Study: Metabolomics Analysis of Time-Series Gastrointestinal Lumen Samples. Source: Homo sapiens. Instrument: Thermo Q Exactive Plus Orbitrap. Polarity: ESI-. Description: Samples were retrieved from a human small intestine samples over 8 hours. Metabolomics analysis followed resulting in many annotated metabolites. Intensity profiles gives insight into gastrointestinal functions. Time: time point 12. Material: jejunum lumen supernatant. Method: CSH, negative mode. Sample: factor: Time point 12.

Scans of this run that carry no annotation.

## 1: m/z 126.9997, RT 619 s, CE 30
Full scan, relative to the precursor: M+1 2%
|m/z|I(rel)|
|---|---|
|88.538|1.000|
|122.171|0.846|

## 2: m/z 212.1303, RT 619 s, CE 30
|m/z|I(rel)|
|---|---|
|92.049|0.335|
|136.042|0.265|
|141.000|0.372|
|146.096|0.469|
|148.112|1.000|
|156.011|0.216|

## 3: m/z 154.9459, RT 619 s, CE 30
|m/z|I(rel)|
|---|---|
|72.992|0.219|
|73.028|0.027|
|94.979|0.013|
|154.946|1.000|

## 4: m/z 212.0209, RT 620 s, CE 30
|m/z|I(rel)|
|---|---|
|92.049|0.285|
|134.026|0.064|
|136.042|0.235|
|141.000|0.318|
|146.096|0.445|
|148.112|1.000|
|156.011|0.221|

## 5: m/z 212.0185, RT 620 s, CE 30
|m/z|I(rel)|
|---|---|
|92.049|0.352|
|136.042|0.254|
|141.000|0.354|
|146.096|0.489|
|148.112|1.000|
|156.011|0.257|

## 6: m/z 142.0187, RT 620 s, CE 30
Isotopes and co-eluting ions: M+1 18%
|m/z|I(rel)|
|---|---|
|101.541|0.876|
|108.141|1.000|
|131.387|0.834|
|139.713|0.871|

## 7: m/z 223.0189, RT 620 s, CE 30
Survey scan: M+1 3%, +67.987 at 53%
|m/z|I(rel)|
|---|---|
|99.005|0.039|
|141.015|1.000|
|141.051|0.032|

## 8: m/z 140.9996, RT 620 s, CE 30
|m/z|I(rel)|
|---|---|
|70.922|0.710|
|70.998|0.696|
|72.105|0.792|
|75.041|0.675|
|75.976|0.780|
|78.995|0.963|
|81.060|1.000|
|83.016|0.803|
|89.115|0.804|
|89.121|0.851|
|95.865|0.854|
|98.054|0.871|
|118.022|0.899|
|118.100|0.728|

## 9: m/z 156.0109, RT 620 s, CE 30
|m/z|I(rel)|
|---|---|
|78.972|0.015|
|92.049|0.479|
|156.011|1.000|

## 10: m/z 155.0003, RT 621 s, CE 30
|m/z|I(rel)|
|---|---|
|72.991|1.000|
|73.028|0.126|
|102.128|0.075|
|129.126|0.075|

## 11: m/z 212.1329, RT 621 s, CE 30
|m/z|I(rel)|
|---|---|
|92.049|0.337|
|134.026|0.051|
|136.042|0.250|
|141.000|0.340|
|146.096|0.513|
|148.112|1.000|
|156.011|0.251|
|212.136|0.081|

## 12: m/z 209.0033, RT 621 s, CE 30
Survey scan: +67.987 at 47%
|m/z|I(rel)|
|---|---|
|84.989|0.045|
|127.000|1.000|
|141.015|0.217|
|166.983|0.047|
|191.056|0.032|

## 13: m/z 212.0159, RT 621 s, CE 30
|m/z|I(rel)|
|---|---|
|92.049|0.352|
|134.026|0.051|
|136.042|0.258|
|141.000|0.306|
|146.096|0.535|
|148.112|1.000|
|156.011|0.250|

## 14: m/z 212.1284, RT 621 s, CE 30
|m/z|I(rel)|
|---|---|
|92.049|0.312|
|134.027|0.058|
|136.042|0.247|
|141.000|0.348|
|146.096|0.486|
|148.112|1.000|
|156.011|0.217|

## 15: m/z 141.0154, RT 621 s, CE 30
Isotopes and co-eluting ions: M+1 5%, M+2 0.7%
|m/z|I(rel)|
|---|---|
|72.078|0.756|
|72.949|0.752|
|74.052|0.926|
|75.966|0.954|
|88.085|0.800|
|103.047|0.997|
|107.993|0.997|
|109.906|0.812|
|112.039|1.000|
|112.048|0.900|
|112.980|0.773|
|121.948|0.867|
|125.832|0.800|
|128.965|0.948|

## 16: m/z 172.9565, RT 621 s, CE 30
|m/z|I(rel)|
|---|---|
|154.946|1.000|
|172.956|0.207|

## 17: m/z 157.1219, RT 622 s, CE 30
|m/z|I(rel)|
|---|---|
|75.007|0.247|
|89.023|0.048|
|93.052|0.094|
|98.938|0.227|
|113.095|0.042|
|113.925|0.943|
|157.122|1.000|

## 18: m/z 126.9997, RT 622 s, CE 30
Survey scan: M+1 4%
|m/z|I(rel)|
|---|---|
|71.692|1.000|
|125.283|0.990|

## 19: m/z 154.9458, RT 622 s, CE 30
|m/z|I(rel)|
|---|---|
|72.992|0.201|
|94.979|0.015|
|98.041|0.012|
|154.946|1.000|

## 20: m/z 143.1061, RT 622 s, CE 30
|m/z|I(rel)|
|---|---|
|143.024|0.761|
|143.106|1.000|

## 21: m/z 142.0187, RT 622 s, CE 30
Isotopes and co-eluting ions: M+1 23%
|m/z|I(rel)|
|---|---|
|91.506|0.872|
|105.297|0.790|
|116.811|0.871|
|125.976|1.000|

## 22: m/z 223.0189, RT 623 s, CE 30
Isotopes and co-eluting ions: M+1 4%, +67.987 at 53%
|m/z|I(rel)|
|---|---|
|99.005|0.047|
|141.015|1.000|
|141.051|0.033|

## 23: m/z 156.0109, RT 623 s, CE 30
|m/z|I(rel)|
|---|---|
|78.972|0.015|
|79.979|0.029|
|92.049|0.472|
|156.011|1.000|

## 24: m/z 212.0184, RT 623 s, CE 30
|m/z|I(rel)|
|---|---|
|92.049|0.297|
|134.026|0.047|
|136.042|0.217|
|141.000|0.321|
|146.096|0.465|
|148.112|1.000|
|156.011|0.233|

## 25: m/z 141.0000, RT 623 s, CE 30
|m/z|I(rel)|
|---|---|
|88.478|0.878|
|90.125|0.934|
|104.684|1.000|

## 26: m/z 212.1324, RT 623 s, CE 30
|m/z|I(rel)|
|---|---|
|92.049|0.324|
|134.026|0.055|
|136.042|0.225|
|141.000|0.329|
|146.096|0.467|
|148.112|1.000|
|156.011|0.218|
|212.135|0.075|

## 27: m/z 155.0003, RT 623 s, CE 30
|m/z|I(rel)|
|---|---|
|72.992|1.000|
|73.028|0.079|
|79.176|0.063|
|125.280|0.055|

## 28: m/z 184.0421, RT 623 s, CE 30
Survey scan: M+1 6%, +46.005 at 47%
|m/z|I(rel)|
|---|---|
|76.968|0.065|
|94.979|0.042|
|116.066|0.007|
|164.149|0.006|
|166.032|0.121|
|182.027|0.012|
|184.042|1.000|

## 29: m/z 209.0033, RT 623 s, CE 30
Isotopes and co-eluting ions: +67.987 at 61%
|m/z|I(rel)|
|---|---|
|84.989|0.038|
|127.000|1.000|
|141.015|0.232|
|166.982|0.040|

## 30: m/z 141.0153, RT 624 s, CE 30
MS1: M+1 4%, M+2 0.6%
|m/z|I(rel)|
|---|---|
|86.950|1.000|
|111.040|0.681|
|124.970|0.770|
|133.143|0.665|
